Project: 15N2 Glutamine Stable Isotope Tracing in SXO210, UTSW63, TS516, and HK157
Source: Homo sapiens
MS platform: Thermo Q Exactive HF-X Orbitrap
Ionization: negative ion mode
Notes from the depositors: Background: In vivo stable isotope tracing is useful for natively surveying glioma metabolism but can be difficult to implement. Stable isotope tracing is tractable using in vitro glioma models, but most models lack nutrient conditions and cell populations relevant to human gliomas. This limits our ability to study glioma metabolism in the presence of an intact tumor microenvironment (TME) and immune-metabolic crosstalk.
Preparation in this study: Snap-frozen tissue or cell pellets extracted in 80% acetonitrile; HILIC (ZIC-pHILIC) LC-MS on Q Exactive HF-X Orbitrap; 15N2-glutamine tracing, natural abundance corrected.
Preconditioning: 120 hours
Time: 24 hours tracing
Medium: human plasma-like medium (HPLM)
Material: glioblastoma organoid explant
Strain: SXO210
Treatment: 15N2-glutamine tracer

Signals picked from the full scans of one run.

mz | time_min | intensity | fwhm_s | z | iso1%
185.028 | 1.96 | 4.1e6 | 6 | 1 | 8
171.102 | 1.96 | 3.3e6 | 6 | - | -
159.066 | 1.96 | 3.1e6 | 11 | - | -
282.280 | 1.96 | 1.4e6 | 8 | 1 | 18
289.101 | 1.98 | 3.0e6 | 11 | 1 | 15
163.076 | 1.98 | 1.2e6 | 8 | - | -
192.049 | 2.00 | 1.5e7 | 8 | 1 | 8
333.091 | 2.00 | 9.5e6 | 11 | 1 | 16
116.934 | 2.00 | 6.9e6 | 13 | - | -
114.936 | 2.02 | 1.7e7 | 11 | - | -
137.940 | 2.02 | 1.1e7 | 98 | - | -
123.902 | 2.02 | 3.2e6 | 24 | - | -
374.245 | 2.02 | 2.1e6 | 10 | 1 | 26
129.092 | 2.02 | 1.9e6 | 9 | - | -
149.905 | 2.02 | 1.2e6 | 23 | - | -
125.900 | 2.02 | 1.0e6 | 30 | - | -
158.871 | 2.02 | 8.3e5 | 23 | - | -
125.899 | 2.02 | 8.2e5 | 14 | - | -
207.012 | 2.04 | 6.7e7 | 7 | 1 | 10
171.102 | 2.04 | 4.0e6 | 14 | 1 | 12
270.207 | 2.04 | 2.5e6 | 15 | 1 | 18
165.068 | 2.04 | 1.7e6 | 7 | - | -
217.072 | 2.04 | 1.2e6 | 19 | 2 | 19
145.087 | 2.06 | 2.1e6 | 8 | - | -
147.946 | 2.06 | 7.9e5 | 26 | - | -
180.033 | 2.11 | 3.9e6 | 8 | 1 | 7
179.038 | 2.11 | 2.5e6 | 8 | - | -
199.007 | 2.11 | 2.2e6 | 8 | - | -
135.971 | 2.11 | 2.0e6 | 8 | - | -
358.187 | 2.11 | 1.3e6 | 15 | - | -
187.097 | 2.11 | 1.0e6 | 44 | - | -
94.981 | 2.13 | 5.6e7 | 5 | - | -
76.970 | 2.13 | 9.0e6 | 17 | - | -
137.024 | 2.13 | 2.7e6 | 8 | - | -
200.002 | 2.13 | 1.1e6 | 8 | - | -
177.055 | 2.17 | 1.0e6 | 8 | - | -
129.056 | 2.19 | 3.0e6 | 10 | - | -
459.166 | 2.19 | 1.1e6 | 16 | 1 | 27
242.181 | 2.19 | 8.1e5 | 5 | - | -
188.951 | 2.19 | 7.8e5 | 7 | - | -
443.171 | 2.21 | 2.8e6 | 15 | 1 | 26
255.088 | 2.21 | 2.2e6 | 16 | 2 | 28
94.981 | 2.23 | 5.2e7 | 5 | - | -
242.176 | 2.25 | 7.6e7 | 8 | 1 | 14
248.080 | 2.25 | 1.9e7 | 13 | 2 | 26
115.076 | 2.25 | 6.6e6 | 8 | 1 | 5
264.158 | 2.25 | 3.0e6 | 8 | 1 | 16
157.087 | 2.25 | 1.2e6 | 13 | - | -
225.149 | 2.25 | 9.7e5 | 8 | 1 | 18
171.012 | 2.27 | 9.8e6 | 8 | 1 | 6
249.078 | 2.27 | 1.5e6 | 11 | 2 | 37
280.132 | 2.27 | 1.1e6 | 9 | - | -
241.072 | 2.28 | 2.3e6 | 10 | 2 | 21
165.055 | 2.28 | 1.0e6 | 7 | - | -
121.029 | 2.30 | 7.1e6 | 19 | - | -
149.061 | 2.30 | 1.7e6 | 8 | 1 | 14
301.032 | 2.30 | 1.1e6 | 8 | - | -
475.161 | 2.30 | 9.8e5 | 10 | 1 | 23
139.007 | 2.30 | 7.9e5 | 144 | - | -
228.160 | 2.32 | 1.2e6 | 8 | 1 | 14
114.936 | 2.34 | 7.3e6 | 10 | - | -
87.009 | 2.34 | 1.1e6 | 145 | - | -
94.981 | 2.38 | 5.8e7 | 6 | - | -
163.061 | 2.38 | 5.0e6 | 36 | - | -
94.981 | 2.42 | 5.9e7 | 10 | - | -
95.980 | 2.44 | 2.8e6 | 132 | 1 | 15
163.061 | 2.46 | 5.0e6 | 8 | - | -
101.061 | 2.46 | 4.1e6 | 7 | - | -
94.998 | 2.46 | 9.2e5 | 9 | - | -
94.963 | 2.51 | 8.9e5 | 17 | - | -
166.054 | 2.53 | 9.6e6 | 90 | - | -
255.233 | 2.53 | 8.1e6 | 6 | - | -
157.123 | 2.53 | 4.6e6 | 14 | - | -
94.981 | 2.55 | 6.2e7 | 6 | 1 | 0
101.061 | 2.55 | 3.9e6 | 6 | - | -
76.970 | 2.59 | 9.9e6 | 16 | - | -
255.233 | 2.59 | 8.5e6 | 5 | - | -
114.936 | 2.59 | 5.5e6 | 9 | - | -
94.981 | 2.66 | 5.8e7 | 5 | - | -
242.176 | 2.70 | 1.1e7 | 18 | - | -
114.936 | 2.72 | 4.5e6 | 11 | - | -
94.981 | 2.74 | 6.1e7 | 13 | 1 | 0
135.945 | 2.74 | 2.4e7 | 22 | - | -
76.970 | 2.74 | 9.6e6 | 22 | - | -
121.029 | 2.74 | 6.1e6 | 24 | - | -
101.061 | 2.74 | 4.2e6 | 21 | - | -
171.012 | 2.74 | 3.9e6 | 7 | - | -
221.082 | 2.76 | 9.4e5 | 17 | 1 | 17
255.233 | 2.78 | 9.2e6 | 45 | - | -
154.947 | 2.80 | 1.0e6 | 75 | - | -
119.035 | 2.82 | 2.5e6 | 5 | - | -
94.981 | 2.89 | 5.7e7 | 5 | - | -
213.964 | 2.91 | 1.8e6 | 10 | 1 | 7
76.970 | 2.97 | 8.0e6 | 7 | - | -
114.936 | 2.99 | 4.5e6 | 6 | - | -
165.040 | 2.99 | 9.9e5 | 14 | - | -
270.101 | 3.05 | 1.9e6 | 108 | 1 | 11
94.981 | 3.06 | 5.9e7 | 7 | - | -
207.012 | 3.06 | 3.3e6 | 5 | 1 | 11
333.091 | 3.06 | 1.0e6 | 15 | 1 | 18
192.049 | 3.08 | 1.4e6 | 14 | - | -
207.012 | 3.12 | 4.3e6 | 6 | 1 | 9
155.002 | 3.14 | 1.4e7 | 96 | - | -
141.017 | 3.14 | 4.0e6 | 123 | - | -
176.983 | 3.14 | 8.8e5 | 75 | - | -
156.991 | 3.14 | 7.7e5 | 65 | - | -
94.981 | 3.16 | 5.5e7 | 5 | - | -
76.970 | 3.16 | 8.3e6 | 5 | - | -
172.958 | 3.18 | 4.8e6 | 89 | - | -
96.977 | 3.18 | 1.7e6 | 25 | - | -
114.936 | 3.20 | 6.5e6 | 11 | - | -
94.981 | 3.22 | 5.7e7 | 6 | - | -
165.040 | 3.22 | 1.0e6 | 9 | - | -
116.934 | 3.24 | 2.9e6 | 63 | - | -
94.981 | 3.29 | 4.6e7 | 5 | - | -
135.971 | 3.29 | 1.2e6 | 23 | - | -
241.072 | 3.31 | 3.2e6 | 5 | - | -
101.061 | 3.33 | 4.3e6 | 5 | - | -
95.980 | 3.33 | 2.3e6 | 9 | - | -
443.171 | 3.33 | 1.0e6 | 17 | 1 | 30
94.981 | 3.35 | 5.3e7 | 13 | - | -
248.080 | 3.35 | 4.9e7 | 7 | 2 | 27
242.176 | 3.35 | 1.5e7 | 9 | 1 | 13
121.029 | 3.35 | 6.2e6 | 22 | - | -
255.088 | 3.35 | 3.9e6 | 11 | 2 | 26
264.158 | 3.35 | 8.4e5 | 8 | - | -
114.936 | 3.37 | 5.9e6 | 11 | - | -
249.078 | 3.37 | 4.2e6 | 10 | 2 | 23
241.072 | 3.39 | 1.3e7 | 6 | 2 | 26
166.054 | 3.39 | 7.0e6 | 5 | - | -
101.061 | 3.39 | 4.4e6 | 8 | - | -
241.084 | 3.39 | 4.0e6 | 8 | 1 | 7
171.012 | 3.39 | 2.6e6 | 7 | 1 | 8
497.167 | 3.39 | 1.4e6 | 13 | 1 | 22
184.002 | 3.39 | 8.0e5 | 9 | - | -
301.032 | 3.41 | 1.6e6 | 9 | 1 | 10
157.087 | 3.41 | 9.8e5 | 13 | - | -
242.070 | 3.41 | 8.9e5 | 9 | 2 | 43
94.981 | 3.43 | 4.9e7 | 7 | - | -
131.071 | 3.43 | 3.2e6 | 8 | 1 | 7
173.082 | 3.43 | 2.2e6 | 9 | 1 | 10
228.160 | 3.43 | 2.0e6 | 8 | 1 | 13
247.072 | 3.43 | 1.5e6 | 9 | 2 | 26
185.082 | 3.43 | 1.3e6 | 14 | 1 | 10
171.102 | 3.43 | 1.3e6 | 25 | - | -
285.126 | 3.43 | 1.1e6 | 13 | 1 | 16
192.082 | 3.43 | 9.2e5 | 9 | 2 | 24
94.981 | 3.45 | 5.2e7 | 7 | - | -
121.031 | 3.45 | 5.6e6 | 23 | - | -
475.161 | 3.45 | 3.7e6 | 10 | 1 | 24
234.064 | 3.45 | 1.7e6 | 8 | 2 | 27
189.040 | 3.45 | 1.7e6 | 6 | 1 | 8
143.071 | 3.45 | 9.8e5 | 26 | - | -
171.066 | 3.45 | 9.3e5 | 11 | - | -
164.035 | 3.45 | 8.1e5 | 13 | - | -
134.007 | 3.46 | 8.1e5 | 6 | - | -
94.981 | 3.48 | 4.7e7 | 8 | - | -
214.145 | 3.48 | 3.7e6 | 8 | 1 | 13
321.220 | 3.48 | 9.0e5 | 11 | - | -
166.054 | 3.50 | 7.6e6 | 14 | - | -
353.049 | 3.52 | 4.0e6 | 13 | 1 | 21
165.041 | 3.52 | 1.2e6 | 25 | - | -
148.906 | 3.52 | 7.9e5 | 5 | - | -
146.908 | 3.56 | 1.9e6 | 24 | - | -
101.061 | 3.58 | 4.3e6 | 6 | - | -
148.906 | 3.58 | 8.2e5 | 20 | - | -
101.061 | 3.64 | 4.3e6 | 3 | - | -
101.061 | 3.68 | 4.3e6 | 5 | - | -
137.940 | 3.71 | 1.8e6 | 26 | - | -
76.970 | 3.71 | 1.6e6 | 7 | - | -
94.981 | 3.77 | 1.2e7 | 10 | - | -
101.061 | 3.81 | 4.4e6 | 9 | - | -
94.981 | 3.83 | 1.0e7 | 9 | 1 | 1
135.945 | 3.85 | 4.6e6 | 33 | - | -
94.981 | 3.87 | 1.0e7 | 10 | 1 | 1
73.029 | 3.91 | 1.5e6 | 5 | - | -
119.035 | 3.93 | 3.8e6 | 6 | - | -
94.981 | 3.97 | 8.8e6 | 5 | - | -
114.936 | 4.02 | 1.7e6 | 9 | - | -
73.029 | 4.02 | 1.5e6 | 8 | 1 | 3
121.029 | 4.04 | 1.1e7 | 6 | 1 | 6
94.981 | 4.04 | 8.6e6 | 8 | - | -
101.061 | 4.04 | 4.6e6 | 16 | - | -
101.061 | 4.08 | 4.5e6 | 5 | - | -
121.030 | 4.10 | 1.1e7 | 8 | 1 | 6
73.029 | 4.12 | 1.6e6 | 8 | - | -
114.936 | 4.12 | 1.4e6 | 6 | - | -
121.029 | 4.14 | 1.1e7 | 10 | 1 | 0
101.061 | 4.14 | 4.5e6 | 7 | - | -
337.132 | 4.14 | 8.2e5 | 13 | 1 | 13
94.981 | 4.24 | 8.0e6 | 13 | - | -
121.030 | 4.26 | 4.1e6 | 5 | - | -
73.029 | 4.28 | 1.7e6 | 10 | - | -
133.992 | 4.32 | 2.2e6 | 12 | 1 | 2
126.017 | 4.35 | 1.3e6 | 7 | - | -
94.981 | 4.39 | 7.5e6 | 13 | - | -
119.035 | 4.39 | 4.1e6 | 6 | - | -
87.045 | 4.41 | 1.5e6 | 45 | - | -
94.981 | 4.43 | 7.0e6 | 3 | - | -
121.030 | 4.43 | 2.5e6 | 5 | - | -
119.035 | 4.51 | 4.0e6 | 6 | - | -
126.017 | 4.51 | 1.3e6 | 10 | - | -
101.061 | 4.57 | 4.2e6 | 5 | - | -
87.045 | 4.59 | 1.3e6 | 5 | - | -
119.035 | 4.63 | 4.4e6 | 10 | - | -
114.936 | 4.63 | 1.0e6 | 20 | - | -
87.045 | 4.66 | 1.3e6 | 12 | - | -
186.113 | 4.70 | 1.3e6 | 9 | 1 | 8
112.052 | 4.72 | 9.4e5 | 7 | 1 | 4
155.002 | 4.74 | 2.9e6 | 7 | - | -
82.954 | 4.78 | 1.7e6 | 10 | - | -
110.976 | 4.80 | 7.8e6 | 7 | 1 | 1
137.036 | 4.80 | 4.8e6 | 8 | 1 | 6
93.046 | 4.80 | 8.2e5 | 8 | 1 | 4
94.981 | 4.82 | 6.0e6 | 17 | - | -
119.035 | 4.84 | 5.7e6 | 17 | - | -
110.976 | 4.86 | 1.0e7 | 9 | 1 | 1
101.061 | 4.86 | 4.2e6 | 5 | - | -
101.061 | 4.90 | 4.4e6 | 21 | - | -
110.976 | 4.92 | 8.4e6 | 7 | - | -
121.029 | 4.95 | 2.1e6 | 16 | - | -
114.936 | 4.99 | 7.9e5 | 27 | - | -
119.035 | 5.01 | 6.3e6 | 12 | - | -
121.030 | 5.05 | 1.7e6 | 5 | - | -
94.981 | 5.09 | 5.3e6 | 19 | - | -
119.035 | 5.13 | 5.8e6 | 8 | - | -
119.035 | 5.17 | 6.4e6 | 6 | - | -
101.061 | 5.19 | 4.2e6 | 7 | - | -
121.030 | 5.19 | 1.8e6 | 5 | - | -
73.029 | 5.21 | 1.2e6 | 7 | - | -
115.040 | 5.23 | 1.7e6 | 7 | 1 | 5
156.991 | 5.23 | 1.1e6 | 51 | - | -
101.061 | 5.28 | 4.2e6 | 8 | - | -
119.035 | 5.30 | 6.1e6 | 8 | - | -
156.991 | 5.32 | 1.2e6 | 5 | - | -
119.035 | 5.34 | 7.2e6 | 6 | - | -
101.061 | 5.36 | 4.0e6 | 3 | - | -
73.030 | 5.44 | 9.7e5 | 8 | - | -
165.019 | 5.46 | 6.2e6 | 57 | - | -
101.061 | 5.46 | 3.8e6 | 6 | - | -
94.981 | 5.46 | 3.6e6 | 22 | - | -
121.030 | 5.50 | 1.9e6 | 5 | - | -
126.017 | 5.50 | 7.8e5 | 7 | - | -
119.035 | 5.57 | 6.5e6 | 5 | - | -
101.061 | 5.59 | 3.9e6 | 10 | - | -
101.061 | 5.65 | 3.8e6 | 5 | - | -
164.072 | 5.65 | 1.2e6 | 10 | 1 | 9
119.035 | 5.67 | 7.2e6 | 5 | - | -
156.991 | 5.77 | 2.4e6 | 27 | - | -
106.041 | 5.79 | 1.4e6 | 5 | 1 | 4
141.017 | 5.83 | 9.2e6 | 8 | - | -
130.087 | 5.83 | 2.0e6 | 10 | 1 | 6
101.061 | 5.88 | 3.7e6 | 12 | - | -
119.035 | 5.92 | 1.2e7 | 10 | - | -
156.991 | 5.92 | 3.2e6 | 8 | - | -
155.002 | 5.94 | 2.2e6 | 5 | - | -
217.003 | 5.94 | 1.5e6 | 10 | - | -
197.852 | 5.94 | 1.1e6 | 6 | 1 | 6
195.855 | 5.96 | 9.3e5 | 9 | - | -
101.061 | 5.98 | 3.4e6 | 17 | - | -
146.966 | 6.00 | 2.1e7 | 6 | 1 | 0
141.017 | 6.00 | 1.1e7 | 13 | - | -
217.003 | 6.04 | 1.8e6 | 6 | - | -
162.940 | 6.04 | 9.0e5 | 19 | - | -
106.041 | 6.06 | 1.3e6 | 5 | - | -
146.966 | 6.08 | 1.7e7 | 9 | - | -
141.017 | 6.10 | 1.1e7 | 5 | - | -
156.991 | 6.10 | 3.2e6 | 5 | - | -
166.054 | 6.15 | 1.1e6 | 10 | - | -
217.003 | 6.19 | 2.4e6 | 6 | - | -
89.024 | 6.19 | 1.8e6 | 3 | - | -
89.024 | 6.23 | 8.3e6 | 5 | - | -
119.035 | 6.25 | 1.1e7 | 12 | - | -
89.024 | 6.27 | 2.5e7 | 3 | 1 | 4
141.017 | 6.27 | 1.3e7 | 9 | - | -
166.054 | 6.29 | 1.1e6 | 87 | - | -
187.042 | 6.31 | 9.9e6 | 8 | 1 | 6
156.991 | 6.31 | 3.7e6 | 6 | - | -
186.045 | 6.31 | 2.5e6 | 8 | 1 | 6
89.024 | 6.33 | 3.2e7 | 5 | 1 | 3
89.024 | 6.37 | 3.4e7 | 10 | - | -
119.035 | 6.37 | 1.0e7 | 8 | - | -
156.991 | 6.37 | 3.9e6 | 28 | - | -
217.003 | 6.39 | 3.2e6 | 12 | - | -
101.061 | 6.39 | 2.7e6 | 5 | - | -
141.017 | 6.41 | 1.4e7 | 15 | - | -
123.902 | 6.41 | 7.7e5 | 179 | - | -
240.969 | 6.43 | 8.5e5 | 71 | - | -
89.024 | 6.46 | 8.0e6 | 3 | - | -
119.035 | 6.48 | 1.1e7 | 5 | - | -
217.003 | 6.50 | 3.2e6 | 7 | - | -
174.992 | 6.50 | 8.1e5 | 31 | - | -
119.035 | 6.54 | 9.6e6 | 3 | - | -
217.003 | 6.56 | 3.5e6 | 8 | - | -
119.035 | 6.58 | 1.0e7 | 10 | - | -
101.061 | 6.60 | 2.4e6 | 7 | - | -
119.035 | 6.68 | 9.2e6 | 5 | - | -
128.035 | 6.74 | 5.4e6 | 5 | 1 | 6
127.001 | 6.74 | 1.8e6 | 52 | 1 | 3
128.035 | 6.79 | 6.7e6 | 6 | 1 | 5
237.091 | 6.79 | 9.2e5 | 10 | 1 | 9
165.019 | 6.81 | 6.8e6 | 45 | - | -
119.035 | 6.83 | 1.1e7 | 24 | - | -
141.017 | 6.85 | 1.4e7 | 9 | 1 | 4
217.003 | 6.85 | 3.9e6 | 7 | - | -
101.061 | 6.85 | 2.2e6 | 6 | - | -
156.991 | 6.87 | 4.1e6 | 29 | 1 | 4
201.025 | 6.87 | 7.8e5 | 61 | 1 | 6
174.992 | 6.89 | 9.8e5 | 22 | 1 | 6
141.017 | 6.91 | 1.4e7 | 5 | - | -
141.017 | 6.95 | 1.3e7 | 22 | - | -
137.035 | 7.03 | 9.4e5 | 7 | 1 | 5
119.035 | 7.24 | 9.2e6 | 7 | - | -
119.035 | 7.28 | 1.2e7 | 6 | - | -
121.030 | 7.28 | 6.0e6 | 5 | 1 | 0
101.061 | 7.28 | 2.6e6 | 6 | - | -
156.991 | 7.28 | 2.6e6 | 6 | - | -
155.002 | 7.32 | 7.5e6 | 19 | - | -
106.041 | 7.34 | 9.1e5 | 13 | - | -
121.030 | 7.36 | 6.6e6 | 5 | - | -
171.066 | 7.36 | 1.4e6 | 9 | 1 | 9
156.991 | 7.37 | 2.4e6 | 12 | - | -
154.947 | 7.39 | 1.3e6 | 9 | - | -
215.033 | 7.41 | 3.4e6 | 6 | - | -
208.934 | 7.41 | 2.2e6 | 9 | - | -
121.030 | 7.43 | 6.9e6 | 5 | - | -
187.097 | 7.49 | 2.5e6 | 8 | 1 | 7
200.023 | 7.49 | 2.2e6 | 6 | - | -
106.041 | 7.49 | 1.1e6 | 7 | - | -
119.035 | 7.51 | 1.1e7 | 12 | - | -
208.934 | 7.53 | 4.9e6 | 7 | - | -
101.061 | 7.55 | 3.0e6 | 19 | - | -
172.958 | 7.57 | 6.0e6 | 29 | - | -
170.997 | 7.59 | 2.5e6 | 9 | - | -
121.030 | 7.61 | 1.0e7 | 5 | - | -
155.002 | 7.63 | 1.1e7 | 23 | 1 | 2
106.041 | 7.63 | 1.4e6 | 8 | - | -
137.986 | 7.63 | 8.0e5 | 24 | - | -
119.035 | 7.64 | 1.1e7 | 11 | - | -
94.981 | 7.64 | 4.2e6 | 7 | - | -
168.836 | 7.66 | 4.1e6 | 9 | - | -
335.049 | 7.66 | 2.5e6 | 7 | 1 | 11
94.981 | 7.68 | 2.9e6 | 8 | - | -
96.970 | 7.70 | 9.8e6 | 5 | - | -
170.833 | 7.70 | 7.3e6 | 7 | 1 | 4
101.061 | 7.70 | 2.7e6 | 8 | - | -
174.829 | 7.70 | 1.2e6 | 7 | - | -
165.019 | 7.72 | 8.1e7 | 17 | 1 | 8
215.033 | 7.72 | 2.1e7 | 5 | 1 | 6
208.934 | 7.72 | 1.5e7 | 9 | - | -
92.928 | 7.72 | 8.5e6 | 8 | - | -
210.931 | 7.72 | 5.9e6 | 8 | - | -
330.919 | 7.72 | 5.6e6 | 6 | 1 | 21
130.957 | 7.72 | 4.5e6 | 5 | - | -
80.917 | 7.72 | 2.2e6 | 3 | - | -
78.919 | 7.72 | 1.9e6 | 5 | - | -
209.934 | 7.72 | 1.4e6 | 9 | 1 | 15
329.922 | 7.72 | 1.4e6 | 6 | - | -
94.925 | 7.74 | 5.2e6 | 8 | - | -
89.024 | 7.74 | 4.2e6 | 5 | 1 | 6
286.912 | 7.74 | 1.7e6 | 11 | - | -
232.924 | 7.74 | 1.5e6 | 21 | - | -
96.970 | 7.76 | 1.2e7 | 7 | 1 | 1
89.024 | 7.78 | 9.9e6 | 6 | 1 | 3
117.019 | 7.78 | 3.5e6 | 9 | 1 | 3
137.024 | 7.78 | 2.6e6 | 13 | 1 | 7
116.035 | 7.78 | 1.5e6 | 8 | - | -
131.035 | 7.78 | 1.2e6 | 8 | - | -
187.097 | 7.78 | 1.1e6 | 8 | - | -
87.009 | 7.78 | 1.0e6 | 18 | - | -
145.050 | 7.78 | 1.0e6 | 7 | - | -
72.943 | 7.80 | 7.1e6 | 5 | - | -
130.957 | 7.80 | 2.5e6 | 5 | - | -
165.059 | 7.80 | 8.1e5 | 13 | - | -
166.022 | 7.82 | 5.4e6 | 13 | - | -
102.020 | 7.82 | 3.9e6 | 7 | 1 | 3
112.999 | 7.82 | 1.5e6 | 11 | - | -
121.030 | 7.84 | 1.4e7 | 5 | - | -
70.946 | 7.84 | 8.0e6 | 9 | - | -
94.991 | 7.84 | 4.0e6 | 5 | 1 | 2
128.035 | 7.84 | 3.9e6 | 10 | - | -
88.004 | 7.84 | 2.4e6 | 14 | - | -
74.940 | 7.84 | 1.4e6 | 7 | - | -
132.954 | 7.84 | 1.3e6 | 6 | - | -
72.993 | 7.84 | 1.1e6 | 14 | - | -
162.982 | 7.84 | 9.2e5 | 11 | - | -
70.946 | 7.85 | 7.4e6 | 6 | - | -
124.007 | 7.85 | 1.0e6 | 14 | - | -
92.928 | 7.87 | 5.4e6 | 5 | - | -
94.990 | 7.87 | 3.3e6 | 14 | - | -
210.931 | 7.91 | 6.5e6 | 6 | - | -
96.987 | 7.91 | 9.4e5 | 5 | - | -
121.029 | 7.93 | 2.6e7 | 8 | - | -
198.954 | 7.93 | 2.9e6 | 18 | - | -
252.941 | 7.93 | 1.9e6 | 9 | - | -
96.970 | 7.95 | 1.3e7 | 13 | - | -
145.062 | 7.95 | 1.0e7 | 6 | 1 | 4
94.925 | 7.95 | 7.0e6 | 9 | - | -
330.919 | 7.95 | 6.9e6 | 8 | 1 | 24
258.921 | 7.95 | 6.0e6 | 8 | - | -
